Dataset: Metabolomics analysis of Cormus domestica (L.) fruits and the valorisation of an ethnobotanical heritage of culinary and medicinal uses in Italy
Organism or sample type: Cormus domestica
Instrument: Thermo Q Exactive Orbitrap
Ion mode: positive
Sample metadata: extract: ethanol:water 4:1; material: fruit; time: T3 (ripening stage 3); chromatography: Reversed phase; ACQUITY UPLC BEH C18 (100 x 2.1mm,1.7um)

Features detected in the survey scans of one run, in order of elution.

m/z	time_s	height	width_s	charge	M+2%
241.1406	454	2.1e6	4	-	-
162.9914	454	1.3e6	7	-	-
263.1615	454	2.7e6	3	1	-
385.2193	454	1.4e6	4	1	-
199.1300	454	1.6e6	5	-	-
268.1541	454	1.3e6	3	-	-
163.0387	455	2.9e6	3	1	-
181.0493	455	2.7e6	3	1	-
281.1721	456	4.2e6	7	1	-
265.1408	456	1.3e6	4	-	-
141.1272	456	9.9e5	7	-	-
173.1646	456	1.3e6	3	-	-
736.0533	457	1.6e6	3	2	-
747.0443	457	1.2e6	4	2	-
758.0352	457	3.0e6	3	2	-
172.1694	458	1.3e6	3	-	-
261.1459	458	1.2e6	3	-	-
395.1673	459	1.8e6	3	1	-
336.2894	459	1.1e6	3	1	-
246.2425	459	1.6e6	3	1	-
239.1250	460	1.9e6	3	1	-
293.1357	460	1.2e6	3	-	-
335.1826	460	1.3e6	8	1	-
447.2197	461	9.6e5	3	-	-
803.5863	461	1.1e6	4	2	-
793.0970	461	1.1e6	4	-	-
536.0599	461	9.8e5	3	-	-
528.7325	462	1.3e6	4	3	-
792.5954	462	1.1e6	4	1	-
151.1479	462	4.6e6	3	1	-
229.1796	462	3.3e6	3	1	-
814.5773	462	2.2e6	4	2	-
169.1584	462	1.8e6	3	-	-
215.1639	462	1.5e6	3	-	-
550.7145	463	1.0e6	4	3	-
263.1615	464	2.2e6	3	1	-
186.2214	464	1.9e6	3	1	-
141.9584	465	2.9e6	57	-	-
162.9914	465	1.3e6	6	-	-
233.1508	465	1.2e6	3	-	-
244.2268	466	1.2e6	3	-	-
197.1535	466	1.1e6	8	-	-
871.6206	466	1.1e6	4	2	-
239.1613	467	3.7e6	3	1	-
588.7435	467	1.4e6	4	-	-
223.1690	467	1.9e6	4	1	-
241.1405	467	1.8e6	5	1	-
162.9914	467	1.4e6	8	-	-
566.4272	467	1.3e6	4	3	-
588.4089	468	1.5e6	4	-	-
871.1189	468	1.1e6	4	-	-
589.0778	468	9.3e5	4	-	-
125.9861	468	4.4e6	76	-	-
261.1458	468	1.1e6	6	-	-
237.1845	468	1.3e6	5	-	-
255.1952	469	3.9e6	4	1	-
325.1618	469	1.1e6	4	-	-
277.1772	469	6.8e6	4	1	-
539.2094	469	1.3e6	3	1	-
172.2057	470	1.0e6	3	-	-
255.1588	470	2.0e6	3	1	-
277.1408	471	2.7e6	4	1	-
278.0278	471	2.0e6	3	-	-
626.1039	471	1.4e6	4	3	-
334.2737	471	9.1e5	4	-	-
256.0457	472	1.8e6	3	-	-
604.1219	472	9.8e5	4	3	-
267.1928	473	2.9e6	3	1	-
246.2425	473	9.3e5	3	-	-
141.9584	474	3.1e6	12	-	-
153.9482	474	1.4e6	201	-	-
336.2893	474	1.1e6	4	1	-
266.1724	475	3.3e6	3	1	-
244.1905	475	3.4e6	3	1	-
226.1798	475	2.6e6	3	1	-
187.1802	476	8.9e5	3	-	-
184.9853	476	1.4e6	146	-	-
429.2818	476	9.3e5	3	-	-
346.3101	476	6.8e6	6	1	3
202.2163	476	1.7e6	3	-	-
271.1665	477	9.5e5	3	-	-
249.1846	477	1.7e6	3	1	-
210.9991	477	1.2e6	3	-	-
262.0328	478	2.7e6	3	1	10
351.1775	478	2.6e6	9	1	-
237.1457	478	2.0e6	6	1	-
229.1796	478	9.8e5	6	-	-
240.0508	478	1.5e6	3	-	-
367.2089	478	1.1e6	23	-	-
282.2038	479	5.6e6	4	1	-
225.1485	479	1.0e6	4	-	-
228.1956	479	5.0e6	4	1	-
279.0931	479	5.4e6	3	1	-
250.1775	479	4.5e6	4	1	-
149.9526	479	3.4e6	245	-	-
247.1302	479	2.1e6	4	1	-
165.1272	479	1.5e6	4	-	-
228.2319	479	1.1e6	4	-	-
301.0750	479	3.6e6	3	1	-
249.1458	479	9.7e5	4	-	-
